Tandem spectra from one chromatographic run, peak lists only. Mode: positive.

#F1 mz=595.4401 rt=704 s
595.4409:35 560.5043:100 559.4481:49 558.4976:38 550.3846:40 527.4075:42 520.4003:35 506.5840:40 458.3521:35 454.3280:35 443.1952:49 428.3136:60 395.2697:38 341.2556:35 319.1612:53 307.7511:42 307.2796:40 261.1404:33 246.1434:36 235.1077:44 214.1351:33 201.1665:45 189.1181:38 185.1326:55 183.9624:78 179.8471:69 175.1053:45 163.1158:36

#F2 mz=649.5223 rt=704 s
640.7245:35 634.6631:100 612.5106:93 608.4095:33 590.5576:43 572.5053:42 564.3684:35 557.2891:47 534.3539:78 518.4390:40 517.0618:35 480.4575:35 479.2961:47 464.3313:33 461.2950:38 423.3241:45 398.2661:43 392.2122:35 391.2695:77 380.9574:45 379.3462:35 379.3145:45 371.6810:52 366.3517:38 334.1967:43 318.2013:42 223.1003:43 171.1046:55

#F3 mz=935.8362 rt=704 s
681.3749:3 681.3477:6 559.5145:2 505.3107:2 477.3419:2 439.3451:2 312.3016:16 312.2869:7 311.2965:100 284.2694:14 283.2636:47

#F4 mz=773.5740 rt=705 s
622.6322:7 621.5831:6 615.4411:9 602.5236:14 601.5380:19 601.5164:18 593.5703:9 579.5566:19 579.5364:16 521.3101:17 519.4033:9 518.4012:24 517.4129:11 517.3886:19 517.3687:28 514.4036:7 495.2897:10 491.3649:10 490.3685:25 490.3406:6 489.3600:100 489.1435:10 475.3318:7 467.3709:11 437.3193:7 195.1088:9 195.0971:37 181.0837:9

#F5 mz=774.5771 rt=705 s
774.5815:10 602.5556:14 602.5326:14 601.5154:8 593.5580:15 579.5479:26 579.5308:21 524.9451:16 521.3080:9 520.3065:11 519.3629:12 519.2979:9 518.4202:13 518.3884:22 517.3972:52 517.3751:17 497.3090:11 495.4192:19 495.4021:7 495.2985:8 490.3993:8 490.3497:21 489.3565:100 489.3343:14 487.3120:7 447.3118:8 195.1019:28 195.0930:27

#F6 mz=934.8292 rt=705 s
681.3573:5 519.2889:2 461.3404:4 312.2997:23 311.2947:100 293.1752:2 284.2704:8 283.2672:24 283.2559:11

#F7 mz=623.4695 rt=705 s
607.6322:53 585.5435:58 579.3978:74 545.3846:82 541.4678:67 503.4126:39 492.4869:42 488.2810:65 482.3438:40 471.3313:37 467.3943:54 461.3376:100 454.3380:56 453.3100:74 405.3464:51 374.6571:54 373.1978:47 366.3506:68 357.2419:44 320.2368:35 315.2161:37 314.7363:42 307.2223:39 299.2098:44 281.1945:37 235.1454:33 209.1903:44 182.1115:39

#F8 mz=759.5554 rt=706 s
714.5189:46 690.5448:85 656.5358:81 607.4142:67 598.6355:71 549.8819:52 532.3738:46 531.4099:100 525.2957:44 518.3243:77 508.5779:52 505.3871:71 503.3762:85 480.7773:52 475.4026:54 463.3487:48 461.3212:44 454.0854:67 419.2653:46 391.2433:83 333.2260:48 310.1446:46 266.2495:50 265.1985:83 241.1425:44 221.1151:50 197.0251:54 153.0483:77

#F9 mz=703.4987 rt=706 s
703.4999:100 697.9595:43 630.4955:21 614.5043:40 596.3293:39 573.4907:17 570.3546:17 560.4630:23 551.9780:18 551.5052:75 549.4554:21 522.9724:20 451.3547:42 448.3230:57 447.3171:67 447.2953:33 426.3303:28 419.2590:17 394.3004:18 394.2245:17 347.2817:22 337.2517:35 313.2811:25 305.2142:17 296.8991:31 184.1389:18 181.0878:26 169.0469:29

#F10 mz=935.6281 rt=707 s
775.5769:3 681.3553:8 572.2754:3 561.3690:3 533.3577:3 519.3408:5 463.3065:4 433.3464:3 431.4895:6 405.3068:3 367.2799:2 312.3138:6 312.2953:18 311.2962:100 291.1555:3 284.2659:6 284.2523:2 283.2644:62 251.0991:3

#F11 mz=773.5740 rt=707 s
759.8875:7 736.4769:7 613.4965:9 603.5505:8 602.5227:11 601.5511:8 601.5279:19 601.5024:18 579.5630:9 579.5278:13 545.3621:7 531.4630:7 520.2932:21 519.3254:15 519.2949:83 518.3956:20 517.3898:59 503.3745:7 501.9118:8 498.3255:25 497.3160:59 495.4057:12 490.3517:29 489.3612:100 480.7051:9 468.3823:7 196.1023:10 195.0951:23

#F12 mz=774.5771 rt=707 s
701.6295:11 603.5240:6 601.5317:8 601.4988:12 579.5412:16 579.5239:9 521.3116:12 520.3221:9 520.2945:18 519.2994:100 519.2734:29 517.4103:11 517.3947:16 517.3768:9 499.9201:8 498.3395:6 498.3172:14 497.3074:45 496.4114:7 491.3596:13 490.3535:11 489.3674:43 489.3475:25 467.3752:20 461.3128:12 295.2039:7 203.0598:10 195.1032:29

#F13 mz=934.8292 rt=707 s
683.5063:2 313.3003:2 312.3012:14 311.2955:100 295.1101:2 284.2751:3 283.2831:3 283.2625:53

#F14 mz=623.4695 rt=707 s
620.3308:58 613.9294:37 612.3829:35 588.3777:35 583.5010:100 577.3196:50 519.3186:37 512.7925:38 494.3973:35 470.3003:44 469.3205:37 451.3045:42 443.3174:37 442.8235:40 420.3516:48 415.2508:35 414.4260:35 395.1924:35 379.1582:46 321.1385:37 321.1225:48 308.1972:58 295.2419:35 283.2562:40 281.1350:40 250.1665:37 195.1369:37 169.0424:40

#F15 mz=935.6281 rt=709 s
897.6799:2 798.5761:2 775.5069:4 717.5112:2 689.5378:3 682.3509:3 681.3365:4 679.5187:3 659.3489:7 579.3927:3 547.3428:2 534.3660:3 520.3328:3 439.2384:3 398.2802:4 337.1616:2 312.3004:22 311.3044:39 311.2938:100 297.2776:4 293.1823:4 284.2799:3 284.2628:11 283.2745:16 283.2623:49 252.1235:2 240.0725:2 191.1683:2

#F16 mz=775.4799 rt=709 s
649.7449:3 521.3016:4 520.3091:22 520.2885:7 519.3653:2 519.3361:4 519.2954:100 518.3906:4 498.3198:7 498.3030:6 497.3140:33 489.3654:4 313.2699:2 195.1043:2

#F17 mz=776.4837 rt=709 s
521.3300:5 520.3295:3 520.3073:14 520.2728:5 519.3475:3 519.2980:100 519.2332:2 499.3088:2 498.3089:9 497.3225:27 497.2995:33 335.2542:5 261.2273:2

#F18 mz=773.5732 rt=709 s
714.0577:3 601.5377:4 601.5152:3 581.5280:2 580.5264:4 579.5270:3 575.4915:2 520.3113:13 520.2880:14 519.3332:3 519.2977:100 517.4088:3 517.3916:4 517.3761:4 498.3356:4 498.3122:10 497.3554:2 497.3191:54 497.3006:20 497.2746:2 489.3590:20 314.2868:3 261.2213:3 243.1018:2 239.2505:4 203.0588:3 195.1051:8 195.0891:5

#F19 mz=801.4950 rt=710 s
621.5612:7 589.4929:6 545.4194:6 544.4820:9 544.4655:6 544.4196:6 531.4011:9 524.3448:7 524.3284:12 523.4883:5 523.3292:58 523.3013:7 521.3254:13 521.3041:21 521.2532:5 520.3085:24 520.2916:11 519.3225:10 519.2930:100 469.3981:6 407.3102:5 357.2459:6 331.2694:5 302.2168:6 243.0885:6 237.1500:5 185.0435:7 163.0770:10

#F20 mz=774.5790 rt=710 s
601.5167:5 579.5443:3 526.4651:5 521.3058:3 520.2977:28 519.3380:7 519.2947:100 518.3831:3 517.3777:4 498.3329:3 498.3160:7 497.3378:4 497.3195:21 497.2985:20 490.3849:4 490.3548:5 489.3700:9 489.3404:5 461.3380:3 313.2694:2 239.2433:2 195.1048:4 195.0957:7 185.0355:2

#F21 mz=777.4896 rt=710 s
762.6216:5 706.4680:6 702.4340:6 591.3328:6 564.9637:6 547.3760:6 531.4991:7 520.3448:12 520.3309:22 520.3045:100 520.2812:29 519.3110:39 519.2859:16 519.2697:8 499.3265:17 499.3094:7 498.4142:7 498.3727:6 498.3168:47 498.2986:25 497.3045:39 426.3594:11 389.1258:6 359.1749:7 313.2820:6 243.0791:7 227.2033:6 167.1079:6

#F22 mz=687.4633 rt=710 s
664.9198:26 645.5288:13 642.4853:23 627.0454:12 559.4869:15 559.4381:19 546.4582:18 538.5019:15 536.6921:12 461.3369:54 455.8242:13 447.3257:28 447.3080:15 433.3020:16 433.2837:25 431.2623:24 419.2796:35 405.2475:17 403.3076:13 376.2570:24 375.2653:67 375.2490:100 347.2579:15 347.2482:15 293.2152:25 193.0293:12 183.0760:21 153.0559:17

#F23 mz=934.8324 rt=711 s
681.3314:2 624.6075:2 519.3657:3 507.4414:3 507.3321:2 489.2115:2 475.3270:2 423.3590:2 339.3360:3 312.3172:3 312.2977:11 311.2958:100 293.1515:3 284.2635:4 283.2647:35 155.8647:2

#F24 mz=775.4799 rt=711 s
616.5184:4 605.4609:5 602.4972:4 583.2151:4 582.0011:4 579.5356:3 573.4413:3 546.4355:4 521.2905:6 520.3040:19 520.2799:4 519.4066:4 519.3049:100 519.2791:43 518.3766:7 498.3116:12 497.4212:3 497.3293:27 497.3112:23 497.2921:13 497.2650:4 490.3688:10 447.3462:5 335.2652:4 335.2505:6 320.8163:3 281.2371:4 185.0391:7

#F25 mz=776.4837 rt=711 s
751.7264:2 717.5494:3 656.2334:3 652.8500:2 635.4595:3 605.1678:2 547.3897:2 537.4304:4 521.3216:5 521.3043:5 520.3017:34 519.3560:2 519.2953:100 501.7938:3 498.3194:15 497.3433:3 497.3106:41 497.2879:8 491.3639:3 447.3064:4 446.3810:2 355.2924:4 314.2709:2 307.2284:2 293.1733:2 237.1146:2 221.2191:3 183.0691:3

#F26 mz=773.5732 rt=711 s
602.5330:6 601.5302:13 593.5504:7 583.8728:6 580.5773:4 579.5369:10 559.3981:4 520.3138:12 520.2955:19 519.4053:5 519.3173:35 519.2953:100 518.4000:6 518.3780:5 517.3887:9 517.3654:4 497.3120:57 490.3811:4 490.3655:6 489.3996:4 489.3520:24 489.3375:8 463.3333:4 405.2688:4 335.2496:4 293.2133:4 243.2215:4 195.0976:6

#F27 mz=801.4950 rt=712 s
632.2644:3 587.1296:3 545.4621:3 538.1644:2 533.2223:3 525.3464:4 525.3267:7 524.7604:3 524.5831:4 524.3565:7 524.3353:9 523.3240:95 523.2558:4 521.3106:3 520.3592:3 520.3329:14 520.3127:12 520.2880:18 519.3242:22 519.2966:100 518.2769:3 449.4684:3 339.2985:6 294.3217:3 265.2532:5 203.0502:3 187.1496:4 185.0384:5

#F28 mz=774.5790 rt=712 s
643.4036:6 629.5451:6 602.5425:8 601.5051:7 593.5654:6 579.5441:12 553.3392:8 521.2982:10 520.3058:30 520.2771:22 519.3734:7 519.2985:100 517.3841:8 498.3077:22 498.2415:6 497.3417:7 497.3214:26 497.3032:41 490.3542:7 489.3570:53 468.3847:7 467.3798:19 462.3259:8 335.2666:8 300.8221:8 239.2320:6 195.1010:31 165.0582:7

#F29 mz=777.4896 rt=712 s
623.6293:27 605.4247:64 521.2955:77 520.3952:33 520.3199:88 520.2993:100 499.2948:46 498.3539:48 498.3348:44 498.3160:81 497.3380:30 497.3062:40 497.2894:23 491.3469:31 481.3636:23 478.6943:27 477.0645:27 465.3731:25 447.3387:48 421.2373:22 394.2050:29 379.2185:25 372.2101:22 349.2429:23 293.2030:28 270.2475:30 249.8955:37 244.0918:26

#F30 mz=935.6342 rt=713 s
869.7131:2 801.5579:4 681.3444:4 659.3665:3 635.4027:3 579.4678:3 533.3671:3 505.3699:3 437.2132:2 391.2790:2 314.3057:2 312.3130:4 312.2969:18 312.2820:2 311.2960:100 285.2741:4 284.2751:2 284.2608:6 283.2661:53 265.1551:2

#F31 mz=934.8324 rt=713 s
681.3553:5 659.3652:6 597.2590:3 593.0643:4 575.4354:2 533.3535:2 518.8401:2 496.4490:2 381.3322:4 347.1191:2 329.1388:4 312.3010:13 311.2932:100 295.1080:3 284.2739:11 283.2644:64 262.2462:3 223.0892:3 198.0891:3 167.1484:3

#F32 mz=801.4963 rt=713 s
673.4714:5 668.0342:6 660.7450:5 645.5199:5 643.8523:11 636.6001:5 633.4854:7 587.4777:11 577.7430:5 544.4678:13 525.3381:7 524.3500:7 524.3309:32 523.3544:15 523.3231:61 523.2944:7 520.3022:43 520.2847:15 519.2962:100 502.3267:5 354.9659:5 339.2835:11 335.2727:8 272.2109:5 265.2555:6 259.8627:9 185.0430:9 181.0888:5

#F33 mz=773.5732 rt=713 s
718.6307:8 701.4742:8 618.4962:11 618.0831:8 609.4537:7 602.5284:9 601.5446:13 591.0868:9 575.4170:9 545.4455:7 543.3405:8 519.2951:100 518.3919:10 517.3944:32 517.3691:7 507.4512:8 503.3800:9 497.2973:18 490.3776:12 489.3621:63 467.3780:6 467.3645:9 307.9358:7 279.2365:7 235.1328:7 195.0991:19 179.1041:14 159.1163:6

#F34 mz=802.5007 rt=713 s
789.3541:13 773.6743:8 669.6431:8 635.6039:12 559.4444:13 545.4368:9 525.3302:9 524.3448:53 524.3260:26 523.3904:12 523.3422:33 523.3244:59 523.3007:15 522.9407:8 520.3253:14 519.7495:10 519.3418:11 519.2965:100 512.7269:9 503.4513:19 481.4282:7 357.2870:8 349.2213:7 340.2945:8 307.2335:10 241.0694:8 229.2093:10 225.0652:8

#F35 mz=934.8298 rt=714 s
865.6990:2 681.3608:3 659.3790:3 447.3368:2 313.3036:3 312.3018:20 311.2961:100 293.1741:3 284.2715:7 283.2680:38 283.2571:15 253.0802:2 223.0898:2

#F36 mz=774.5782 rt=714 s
672.7148:34 602.5129:25 601.5510:26 601.5256:45 594.5606:26 586.9835:19 576.1829:18 575.3824:19 560.2816:19 520.3018:26 519.3005:46 517.3985:63 517.3768:55 517.3541:23 504.3807:29 498.3132:33 497.3130:26 491.3694:36 490.3727:18 490.3588:52 489.3657:44 489.3476:41 467.3824:20 467.3655:23 335.2182:16 313.2787:23 195.0983:100 155.1021:45

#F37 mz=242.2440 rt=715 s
227.1978:54 210.2242:49 208.1696:85 203.0647:49 202.2291:49 202.2194:46 186.2130:100 185.1552:46 178.0205:69 161.0166:49

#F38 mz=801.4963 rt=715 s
801.4919:21 756.5023:15 715.0695:15 701.0165:25 631.5495:14 589.4589:18 574.4927:14 570.0596:15 559.3218:16 525.5480:14 524.3447:33 523.4747:14 523.3494:100 523.3116:50 520.2868:42 520.2647:14 519.3103:60 519.2930:93 519.2552:12 485.4026:16 464.2916:15 365.2406:13 357.2332:14 327.0866:22 318.2056:19 298.2674:12 293.2740:23 166.0389:24

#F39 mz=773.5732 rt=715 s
737.5303:24 726.7507:18 667.4485:16 605.4272:40 601.5078:53 593.5692:16 580.5361:18 579.5618:15 579.5380:22 552.4410:17 519.3073:41 519.2905:21 519.2696:19 517.3922:86 509.5563:17 495.3996:15 490.3577:31 489.3546:100 489.3249:17 475.3771:18 475.3237:14 324.1868:17 279.1255:16 195.0998:19 195.0915:25 195.0737:19 181.0718:16 155.1072:38

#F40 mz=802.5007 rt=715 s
728.5692:23 717.5992:32 643.6538:25 639.5252:26 561.4989:32 526.3505:27 525.3456:22 525.3306:34 524.3398:32 523.3411:52 523.3131:98 522.9188:43 521.2914:26 520.3018:29 519.3073:100 519.2860:54 505.3218:36 491.3347:21 429.1757:24 423.3636:22 412.7898:25 407.8254:21 369.3103:21 363.2552:21 331.2654:22 323.1322:47 308.1689:85 293.2209:42

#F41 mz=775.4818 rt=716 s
707.4133:59 695.5104:46 657.6643:41 650.6876:38 627.3664:57 616.5555:31 602.5605:66 602.5094:57 580.5645:100 579.5450:31 565.9727:31 546.4320:32 543.3991:53 531.4114:35 519.4041:100 506.3561:29 503.2946:38 489.3552:54 454.8181:53 441.2936:37 435.3397:37 425.3662:31 409.3168:44 360.0990:32 321.1812:54 291.9936:32 286.9545:32 197.1002:32

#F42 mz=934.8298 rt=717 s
895.7091:3 870.7991:3 681.3490:3 658.3611:2 605.4186:3 547.3984:2 475.3560:3 445.3134:2 435.2740:3 313.2987:7 312.3095:18 311.2945:100 284.2629:10 283.2678:36 283.2562:21

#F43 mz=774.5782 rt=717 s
768.3568:42 729.4141:32 706.6253:31 702.5042:35 617.3695:36 603.3798:32 601.5248:100 601.4911:36 579.5606:38 579.5132:36 559.4684:62 531.4161:31 524.4623:54 518.3997:83 496.4363:42 494.7500:31 490.3631:47 490.3497:79 489.3792:100 489.3560:39 467.3830:69 467.2807:31 447.3854:31 371.2833:31 358.2398:44 211.0974:35 195.1089:32 169.1931:42

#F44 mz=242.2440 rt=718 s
225.1659:64 224.7659:56 223.1507:77 213.1250:51 212.0943:59 205.0907:69 203.0249:46 203.0035:49 201.9777:100

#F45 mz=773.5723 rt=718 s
773.5699:20 758.3978:20 727.6445:20 708.6055:16 601.5201:15 531.4201:21 519.3969:21 517.3903:68 517.3763:17 505.4369:23 504.9199:28 490.3433:17 489.3906:27 489.3617:100 463.3237:20 461.3458:14 451.0948:13 447.3185:22 378.2906:28 371.2339:17 335.2253:13 293.2169:13 285.1434:19 281.2796:13 267.1780:13 195.1029:62 191.1092:16 183.0677:25

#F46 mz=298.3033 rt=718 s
277.8580:64 276.8020:61 272.2348:58 258.2374:53 256.2665:56 215.9436:58 209.1046:100 203.1073:56

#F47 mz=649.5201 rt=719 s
649.5146:100 613.4729:26 608.4276:26 607.4342:22 607.1561:45 603.4647:24 603.3953:28 576.4634:22 550.5231:22 548.6364:25 507.2683:40 504.2591:33 492.2199:25 471.3392:32 443.3173:24 416.8253:23 413.3385:26 398.2730:28 398.1879:21 377.3013:24 371.1392:22 340.1478:38 284.2886:21 279.1986:48 253.2743:21 237.1444:22 181.0868:23 181.0516:22

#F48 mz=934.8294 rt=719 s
775.5479:4 681.3516:11 659.3530:10 639.4485:5 561.2561:4 519.3121:4 505.3611:9 453.3226:5 406.3158:5 406.3001:4 397.1628:5 378.4157:4 353.2659:6 339.3221:6 337.1338:4 320.2243:4 313.3090:11 312.3009:37 311.3021:96 311.2886:100 305.2592:4 297.1743:7 284.2785:7 284.2638:23 283.2647:84 257.1760:4 251.1287:4 181.0768:7

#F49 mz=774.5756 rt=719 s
774.5802:29 704.5593:19 662.1826:23 629.4304:18 604.5306:18 603.5736:17 602.5224:20 601.5686:32 601.5182:17 584.7766:17 566.3718:19 519.4072:26 517.3928:19 496.4314:17 490.3578:83 489.3595:100 489.3363:26 461.3243:25 445.3047:23 434.3002:17 405.9051:18 402.2218:17 371.2189:17 365.2750:19 280.1642:27 245.2359:36 196.0981:20 195.0997:92

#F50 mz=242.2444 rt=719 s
215.0909:64 202.9810:67 175.9598:100 167.1163:55 162.9951:58 162.9511:85 161.0176:67 160.9520:88 157.0474:76

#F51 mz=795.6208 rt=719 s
788.9703:51 728.4855:51 690.5140:59 552.3948:51 525.4096:49 515.3735:73 475.4321:100 413.3106:44 404.3252:61 394.9270:85 389.2688:66 385.9668:46 302.0899:44 272.8878:71 185.0772:66

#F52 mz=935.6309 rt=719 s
692.5383:2 660.3564:2 633.2413:2 560.4422:2 533.3453:3 520.3754:4 508.3114:2 491.3004:3 461.3321:3 419.3063:5 405.2960:3 390.9188:3 369.3058:4 365.1615:2 323.1252:3 313.2970:3 313.2731:2 312.3046:21 312.2902:11 311.2960:100 311.2680:2 290.2917:3 285.2787:2 284.2722:4 283.2819:9 283.2641:51 267.1595:2 223.0964:2

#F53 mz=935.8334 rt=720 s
775.5326:3 683.4454:4 682.3450:3 681.3481:10 661.5607:4 659.5132:3 625.2717:4 475.5471:5 475.3487:3 447.2851:3 433.2955:5 425.3762:4 406.2946:7 365.1090:4 355.2752:4 347.2043:4 326.1961:3 312.3044:16 312.2902:24 311.3049:45 311.2934:100 306.0862:3 293.1721:4 285.2733:4 284.2701:27 283.2631:73 265.1493:4 213.0997:3

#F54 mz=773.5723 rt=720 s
757.0594:23 631.1796:19 601.5097:27 599.5037:23 594.5555:22 585.7209:26 582.9196:20 575.4767:21 534.4578:18 519.3016:19 518.3807:19 517.4229:23 517.3825:48 509.3656:25 491.3326:19 489.3713:32 489.3596:100 468.3822:29 467.3735:22 419.3658:28 371.1316:24 350.2379:30 300.0008:20 271.2299:17 239.2365:22 195.1043:37 191.0320:18 181.0934:41

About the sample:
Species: Zostera marina
This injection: material: leaf; method: UPLC-QTOF DDA MS/MS, 1 uL injection; extract: whole leaf, methanol ASE
Project: Zostera 171106 CDWpeak 150-1200mz
Keywords: seagrass
